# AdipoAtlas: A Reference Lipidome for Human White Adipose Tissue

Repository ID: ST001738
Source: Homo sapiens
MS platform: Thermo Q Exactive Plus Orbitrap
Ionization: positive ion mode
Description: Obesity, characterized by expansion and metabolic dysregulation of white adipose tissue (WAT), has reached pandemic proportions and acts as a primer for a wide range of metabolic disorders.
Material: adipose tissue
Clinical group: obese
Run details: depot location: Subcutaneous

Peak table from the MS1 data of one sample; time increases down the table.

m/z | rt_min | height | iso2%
141.000 | 17.86 | 4.7e6 | -
760.538 | 17.87 | 9.2e5 | -
144.982 | 17.88 | 4.6e6 | -
750.542 | 17.88 | 1.6e6 | -
783.068 | 17.88 | 1.6e6 | -
761.551 | 17.88 | 1.1e6 | -
1163.358 | 17.88 | 6.0e5 | -
141.000 | 17.92 | 4.6e6 | -
144.982 | 17.93 | 4.8e6 | -
726.543 | 17.94 | 1.9e6 | 13
550.629 | 17.94 | 8.3e5 | -
144.982 | 17.95 | 4.9e6 | -
184.073 | 17.95 | 4.4e6 | -
796.622 | 17.96 | 2.2e6 | -
809.652 | 17.96 | 1.3e6 | -
807.574 | 17.99 | 1.0e6 | -
540.535 | 17.99 | 6.0e5 | -
159.011 | 18.00 | 2.0e6 | -
214.095 | 18.00 | 1.2e6 | -
779.603 | 18.00 | 9.0e5 | -
832.582 | 18.01 | 5.9e6 | 10
836.616 | 18.01 | 3.9e6 | -
718.538 | 18.01 | 3.6e6 | 15
146.980 | 18.01 | 2.5e6 | -
744.553 | 18.01 | 1.8e6 | -
596.525 | 18.01 | 1.6e6 | 11
214.084 | 18.01 | 1.6e6 | -
159.030 | 18.01 | 1.2e6 | -
808.076 | 18.01 | 1.2e6 | -
797.624 | 18.01 | 1.0e6 | -
900.569 | 18.01 | 7.9e5 | -
658.540 | 18.02 | 3.1e6 | -
851.557 | 18.02 | 8.7e5 | -
684.555 | 18.02 | 8.3e5 | -
149.023 | 18.03 | 1.9e6 | -
214.085 | 18.03 | 1.5e6 | -
746.570 | 18.03 | 9.9e5 | -
838.622 | 18.03 | 6.7e5 | -
118.065 | 18.05 | 2.3e6 | -
159.011 | 18.07 | 2.0e6 | -
177.055 | 18.07 | 1.8e6 | -
214.084 | 18.07 | 1.3e6 | -
159.030 | 18.07 | 1.1e6 | -
663.495 | 18.07 | 8.0e5 | -
837.619 | 18.07 | 2.2e6 | -
850.553 | 18.07 | 1.7e6 | -
738.543 | 18.07 | 1.2e6 | -
184.073 | 18.08 | 2.8e6 | -
813.619 | 18.09 | 2.3e6 | 9
622.540 | 18.09 | 7.1e5 | -
706.574 | 18.09 | 6.9e5 | -
795.574 | 18.10 | 1.3e6 | -
770.559 | 18.10 | 1.1e6 | -
144.982 | 18.11 | 5.5e6 | -
102.092 | 18.11 | 2.5e6 | -
214.095 | 18.11 | 1.4e6 | -
820.582 | 18.13 | 6.2e5 | -
790.535 | 18.14 | 1.3e6 | -
796.076 | 18.14 | 9.8e5 | -
757.594 | 18.15 | 9.6e5 | -
782.605 | 18.15 | 9.0e5 | -
818.605 | 18.17 | 1.4e6 | -
141.000 | 18.18 | 4.8e6 | -
214.084 | 18.18 | 1.5e6 | -
146.980 | 18.19 | 2.5e6 | -
876.569 | 18.19 | 3.7e6 | -
149.023 | 18.19 | 1.9e6 | -
824.556 | 18.19 | 1.8e6 | -
819.609 | 18.19 | 8.4e5 | -
866.541 | 18.19 | 5.9e5 | -
159.011 | 18.21 | 2.1e6 | -
809.084 | 18.21 | 2.0e6 | -
748.585 | 18.22 | 3.8e6 | -
786.638 | 18.22 | 1.1e6 | -
825.559 | 18.22 | 8.6e5 | -
141.000 | 18.24 | 4.7e6 | -
159.030 | 18.24 | 9.4e5 | -
160.023 | 18.24 | 7.0e5 | -
144.982 | 18.27 | 5.6e6 | -
118.065 | 18.28 | 2.3e6 | -
214.085 | 18.30 | 1.6e6 | -
810.585 | 18.30 | 7.2e5 | -
146.980 | 18.32 | 2.7e6 | -
149.023 | 18.32 | 1.9e6 | -
114.092 | 18.32 | 1.5e6 | -
752.558 | 18.32 | 2.8e6 | -
212.074 | 18.32 | 2.5e6 | -
579.438 | 18.32 | 1.3e6 | -
744.553 | 18.33 | 4.6e6 | 12
102.092 | 18.33 | 3.7e6 | -
733.621 | 18.33 | 2.3e6 | 12
786.638 | 18.33 | 7.7e5 | -
766.535 | 18.33 | 7.2e5 | -
144.982 | 18.34 | 6.0e6 | -
639.496 | 18.34 | 2.2e6 | -
777.562 | 18.34 | 9.4e5 | -
146.980 | 18.35 | 3.0e6 | -
149.023 | 18.36 | 2.1e6 | -
541.483 | 18.36 | 1.3e6 | -
214.095 | 18.36 | 1.2e6 | -
160.023 | 18.36 | 8.3e5 | -
776.559 | 18.38 | 1.6e6 | -
525.479 | 18.38 | 1.4e6 | -
285.242 | 18.39 | 5.1e6 | -
605.454 | 18.39 | 3.9e6 | 8
634.540 | 18.39 | 3.6e6 | 11
1129.955 | 18.39 | 1.2e6 | 38
103.956 | 18.39 | 1.1e6 | -
1155.971 | 18.39 | 1.8e6 | 34
524.540 | 18.40 | 1.6e6 | -
445.970 | 18.40 | 5.9e5 | -
214.095 | 18.41 | 1.2e6 | -
160.023 | 18.41 | 7.9e5 | -
340.293 | 18.42 | 1.2e6 | -
797.625 | 18.42 | 7.2e5 | -
141.000 | 18.43 | 5.1e6 | -
214.085 | 18.43 | 1.3e6 | -
1181.987 | 18.43 | 1.2e6 | 34
567.498 | 18.44 | 3.8e6 | -
339.289 | 18.45 | 5.0e6 | -
102.092 | 18.45 | 2.9e6 | -
665.511 | 18.45 | 5.4e6 | 12
314.277 | 18.45 | 1.6e6 | -
686.571 | 18.45 | 1.4e6 | 16
657.467 | 18.45 | 9.3e5 | -
643.529 | 18.45 | 8.6e5 | -
232.119 | 18.47 | 9.6e5 | -
102.092 | 18.48 | 3.9e6 | -
149.023 | 18.48 | 1.9e6 | -
797.652 | 18.48 | 8.2e5 | -
691.527 | 18.48 | 8.0e5 | -
118.065 | 18.49 | 2.0e6 | -
214.084 | 18.50 | 1.7e6 | -
746.596 | 18.51 | 5.7e6 | 3
550.556 | 18.51 | 5.4e6 | -
745.619 | 18.51 | 2.7e6 | -
184.073 | 18.51 | 2.0e6 | -
572.538 | 18.51 | 1.0e6 | -
114.092 | 18.51 | 1.5e6 | -
746.624 | 18.53 | 1.2e6 | -
772.611 | 18.53 | 9.7e5 | -
767.602 | 18.53 | 5.8e5 | -
214.095 | 18.54 | 1.2e6 | -
215.095 | 18.54 | 6.4e5 | -
740.556 | 18.55 | 4.6e6 | 10
834.598 | 18.55 | 2.4e6 | -
177.055 | 18.56 | 2.3e6 | -
817.590 | 18.56 | 1.3e6 | -
796.584 | 18.56 | 7.5e5 | -
721.583 | 18.56 | 7.4e5 | -
144.982 | 18.57 | 5.8e6 | -
631.470 | 18.61 | 4.6e6 | -
102.092 | 18.61 | 3.7e6 | -
816.587 | 18.61 | 2.8e6 | -
728.558 | 18.61 | 2.5e6 | -
771.635 | 18.61 | 1.2e6 | -
724.524 | 18.61 | 1.0e6 | -
770.569 | 18.61 | 1.0e6 | 12
121.123 | 18.61 | 8.4e5 | -
821.624 | 18.61 | 7.1e5 | -
704.549 | 18.61 | 6.4e5 | -
683.483 | 18.62 | 6.8e5 | -
214.084 | 18.63 | 1.5e6 | -
593.514 | 18.64 | 3.1e6 | 12
703.546 | 18.64 | 2.9e6 | -
118.065 | 18.64 | 2.3e6 | -
149.023 | 18.64 | 2.1e6 | -
141.000 | 18.66 | 5.1e6 | -
657.485 | 18.66 | 2.8e6 | -
820.621 | 18.66 | 1.4e6 | -
212.074 | 18.67 | 2.3e6 | -
263.237 | 18.68 | 7.6e5 | -
619.529 | 18.69 | 3.0e6 | 11
754.564 | 18.69 | 2.7e6 | -
537.488 | 18.69 | 1.4e6 | -
171.149 | 18.69 | 9.3e5 | -
643.518 | 18.70 | 2.8e6 | -
159.011 | 18.70 | 2.0e6 | -
658.488 | 18.70 | 1.3e6 | -
196.170 | 18.70 | 7.3e5 | -
141.000 | 18.70 | 5.1e6 | -
149.023 | 18.71 | 1.8e6 | -
772.622 | 18.72 | 5.5e6 | -
774.540 | 18.72 | 2.7e6 | -
572.525 | 18.72 | 1.8e6 | -
778.574 | 18.72 | 1.5e6 | -
184.073 | 18.72 | 1.4e6 | -
141.000 | 18.75 | 4.8e6 | -
214.084 | 18.75 | 1.7e6 | -
118.065 | 18.76 | 2.1e6 | -
1234.018 | 18.77 | 5.9e5 | -
773.625 | 18.77 | 2.6e6 | -
102.092 | 18.78 | 4.2e6 | -
149.023 | 18.79 | 2.1e6 | -
118.065 | 18.81 | 2.2e6 | -
102.092 | 18.82 | 3.8e6 | -
797.624 | 18.83 | 2.8e6 | -
792.587 | 18.83 | 2.4e6 | -
768.588 | 18.83 | 2.3e6 | -
758.221 | 18.83 | 9.5e5 | -
743.576 | 18.83 | 6.5e5 | -
566.551 | 18.83 | 1.3e6 | -
665.511 | 18.83 | 6.4e5 | -
114.092 | 18.84 | 1.5e6 | -
159.011 | 18.85 | 2.2e6 | -
214.095 | 18.85 | 1.2e6 | -
759.222 | 18.85 | 6.1e5 | -
796.621 | 18.87 | 5.9e6 | -
588.532 | 18.87 | 1.6e6 | -
742.573 | 18.87 | 1.3e6 | -
793.591 | 18.87 | 1.2e6 | -
798.626 | 18.87 | 7.2e5 | -
548.540 | 18.88 | 6.0e5 | -
102.092 | 18.89 | 3.6e6 | -
146.980 | 18.90 | 3.2e6 | -
149.023 | 18.90 | 2.1e6 | -
214.095 | 18.90 | 1.2e6 | -
818.603 | 18.90 | 1.0e6 | -
800.616 | 18.90 | 7.8e5 | -
822.637 | 18.90 | 7.0e5 | 15
728.558 | 18.90 | 2.3e6 | -
838.631 | 18.90 | 2.2e6 | 13
114.092 | 18.90 | 1.5e6 | -
164.013 | 18.90 | 8.9e5 | -
199.189 | 18.91 | 1.8e6 | -
226.951 | 18.91 | 1.2e6 | -
216.096 | 18.92 | 1.4e6 | -
223.096 | 18.92 | 1.2e6 | -
214.084 | 18.93 | 1.3e6 | -
159.011 | 18.94 | 2.2e6 | -
729.562 | 18.94 | 1.2e6 | -
103.956 | 18.94 | 9.5e5 | -
667.527 | 18.95 | 2.2e6 | 12
149.023 | 18.95 | 2.2e6 | -
662.571 | 18.96 | 1.7e6 | 17
750.540 | 18.96 | 6.0e5 | -
102.092 | 18.96 | 3.5e6 | -
614.548 | 18.96 | 1.5e6 | -
605.584 | 18.96 | 1.3e6 | 8
570.547 | 18.96 | 6.3e5 | -
214.085 | 18.98 | 1.4e6 | -
647.501 | 18.98 | 5.8e5 | -
592.566 | 18.99 | 1.3e6 | -
732.590 | 19.00 | 7.0e5 | -
577.480 | 19.01 | 1.7e6 | 9
642.545 | 19.01 | 6.9e5 | -
603.496 | 19.02 | 5.6e6 | 9
102.092 | 19.02 | 3.0e6 | -
629.511 | 19.02 | 2.6e6 | -
563.503 | 19.02 | 2.4e6 | 9
592.499 | 19.02 | 9.2e5 | -
101.079 | 19.02 | 6.9e5 | -
615.551 | 19.02 | 6.8e5 | -
552.507 | 19.02 | 6.4e5 | -
598.540 | 19.02 | 4.8e6 | 8
624.556 | 19.02 | 2.5e6 | 10
184.073 | 19.02 | 1.3e6 | -
901.637 | 19.02 | 1.0e6 | -
619.470 | 19.02 | 9.5e5 | -
589.519 | 19.02 | 8.2e5 | -
299.258 | 19.02 | 7.5e5 | -
645.485 | 19.02 | 6.2e5 | -
159.011 | 19.03 | 2.2e6 | -
159.030 | 19.06 | 1.0e6 | -
591.496 | 19.09 | 1.9e6 | -
184.073 | 19.09 | 2.4e6 | -
814.631 | 19.10 | 3.7e6 | 14
942.694 | 19.10 | 2.4e6 | 22
551.503 | 19.10 | 1.7e6 | -
199.189 | 19.10 | 1.7e6 | -
968.709 | 19.10 | 8.5e5 | 24
102.092 | 19.11 | 3.1e6 | -
114.092 | 19.11 | 1.4e6 | -
849.606 | 19.11 | 8.3e5 | -
149.023 | 19.13 | 2.3e6 | -
159.011 | 19.13 | 2.2e6 | -
118.065 | 19.15 | 2.1e6 | -
214.084 | 19.15 | 1.7e6 | -
102.092 | 19.18 | 2.8e6 | -
783.625 | 19.19 | 8.8e5 | -
875.622 | 19.19 | 6.8e5 | -
811.099 | 19.19 | 6.4e5 | -
796.108 | 19.19 | 6.4e5 | -
184.073 | 19.20 | 3.0e6 | -
878.585 | 19.20 | 2.6e6 | 14
784.582 | 19.20 | 1.6e6 | -
549.507 | 19.20 | 1.3e6 | -
758.605 | 19.20 | 1.3e6 | -
826.571 | 19.20 | 9.9e5 | -
141.000 | 19.22 | 5.2e6 | -
548.504 | 19.22 | 3.7e6 | -
754.574 | 19.22 | 9.1e5 | -
144.982 | 19.23 | 5.6e6 | -
159.011 | 19.24 | 2.1e6 | -
118.065 | 19.26 | 2.0e6 | -
149.023 | 19.27 | 1.9e6 | -
214.095 | 19.27 | 1.5e6 | -
662.571 | 19.27 | 1.2e6 | -
809.641 | 19.28 | 7.3e5 | -
667.527 | 19.28 | 7.2e5 | -
361.273 | 19.29 | 8.2e5 | -
807.634 | 19.30 | 5.7e6 | -
746.569 | 19.30 | 3.5e6 | 11
214.084 | 19.30 | 1.5e6 | -
768.551 | 19.30 | 7.0e5 | -
149.023 | 19.31 | 2.2e6 | -
223.096 | 19.32 | 1.2e6 | -
159.011 | 19.33 | 2.2e6 | -
618.545 | 19.34 | 4.1e6 | -
644.561 | 19.34 | 1.6e6 | -
184.073 | 19.34 | 1.4e6 | -
645.564 | 19.37 | 7.4e5 | -
623.501 | 19.38 | 4.0e6 | 10
114.092 | 19.38 | 1.6e6 | -
619.549 | 19.38 | 1.6e6 | -
639.475 | 19.38 | 9.9e5 | -
228.069 | 19.38 | 8.3e5 | -
601.518 | 19.38 | 7.3e5 | -
102.092 | 19.39 | 3.9e6 | -
141.000 | 19.40 | 4.5e6 | -
236.071 | 19.40 | 7.3e5 | -
649.516 | 19.41 | 1.7e6 | 9
288.922 | 19.41 | 5.8e5 | -
149.023 | 19.42 | 2.3e6 | -
159.011 | 19.42 | 2.2e6 | -
573.485 | 19.43 | 1.3e6 | -
226.951 | 19.44 | 1.5e6 | -
311.258 | 19.46 | 9.5e5 | -
141.000 | 19.47 | 5.4e6 | -
214.095 | 19.47 | 1.3e6 | -
568.530 | 19.47 | 8.3e5 | -
177.055 | 19.48 | 2.6e6 | -
114.092 | 19.48 | 1.7e6 | -
821.650 | 19.48 | 6.1e5 | -
798.637 | 19.51 | 5.8e5 | -
214.095 | 19.53 | 1.5e6 | -
711.514 | 19.54 | 6.5e5 | -
596.561 | 19.54 | 5.8e5 | -
668.530 | 19.55 | 1.4e6 | -
620.521 | 19.55 | 9.1e5 | -
831.694 | 19.55 | 8.0e5 | -
780.590 | 19.56 | 1.3e6 | 17
936.704 | 19.56 | 6.4e5 | -
663.514 | 19.56 | 5.9e5 | -
629.550 | 19.56 | 5.8e5 | -
659.501 | 19.57 | 2.9e6 | 11
646.576 | 19.57 | 2.5e6 | 10
1238.049 | 19.57 | 2.0e6 | -
634.489 | 19.57 | 1.8e6 | -
651.532 | 19.57 | 7.3e5 | -
664.577 | 19.57 | 7.3e5 | -
667.527 | 19.58 | 2.1e6 | -
620.561 | 19.58 | 6.1e5 | -
645.545 | 19.58 | 5.9e5 | -
662.511 | 19.59 | 1.4e6 | -
337.273 | 19.59 | 9.8e5 | -
612.535 | 19.59 | 5.8e5 | -
621.545 | 19.60 | 3.8e6 | -
615.565 | 19.60 | 2.8e6 | -
624.555 | 19.60 | 2.2e6 | -
986.720 | 19.60 | 1.3e6 | -
612.582 | 19.60 | 1.1e6 | -
341.305 | 19.60 | 1.0e6 | -
638.599 | 19.60 | 6.6e5 | -
146.980 | 19.61 | 2.5e6 | -
214.084 | 19.61 | 1.5e6 | -
552.571 | 19.61 | 6.3e5 | -
1213.037 | 19.62 | 2.2e6 | -
1241.059 | 19.62 | 1.4e6 | 29
343.302 | 19.62 | 1.2e6 | -
987.723 | 19.62 | 9.8e5 | -
570.546 | 19.62 | 7.0e5 | -
153.137 | 19.62 | 6.3e5 | -
1264.065 | 19.62 | 6.2e5 | -
149.023 | 19.63 | 2.0e6 | -
622.548 | 19.63 | 1.7e6 | -
103.956 | 19.63 | 1.1e6 | -
1240.056 | 19.63 | 8.9e5 | -
616.569 | 19.63 | 6.3e5 | -
144.982 | 19.64 | 5.8e6 | -
685.498 | 19.64 | 1.2e6 | -
159.011 | 19.65 | 2.3e6 | -
214.084 | 19.65 | 1.6e6 | -
146.980 | 19.66 | 2.7e6 | -
594.545 | 19.66 | 2.6e6 | -
341.296 | 19.66 | 8.0e5 | -
607.470 | 19.66 | 6.0e5 | -
1212.034 | 19.67 | 2.8e6 | -
569.514 | 19.67 | 1.1e6 | -
1214.040 | 19.67 | 1.1e6 | 24
633.485 | 19.68 | 4.3e6 | -
592.499 | 19.68 | 2.5e6 | -
1186.018 | 19.68 | 8.3e5 | 41
761.653 | 19.68 | 7.3e5 | -
825.684 | 19.68 | 6.7e5 | -
686.502 | 19.68 | 6.4e5 | -
630.618 | 19.69 | 6.9e5 | -
215.089 | 19.70 | 2.0e6 | -
214.095 | 19.70 | 1.3e6 | -
141.000 | 19.72 | 5.3e6 | -
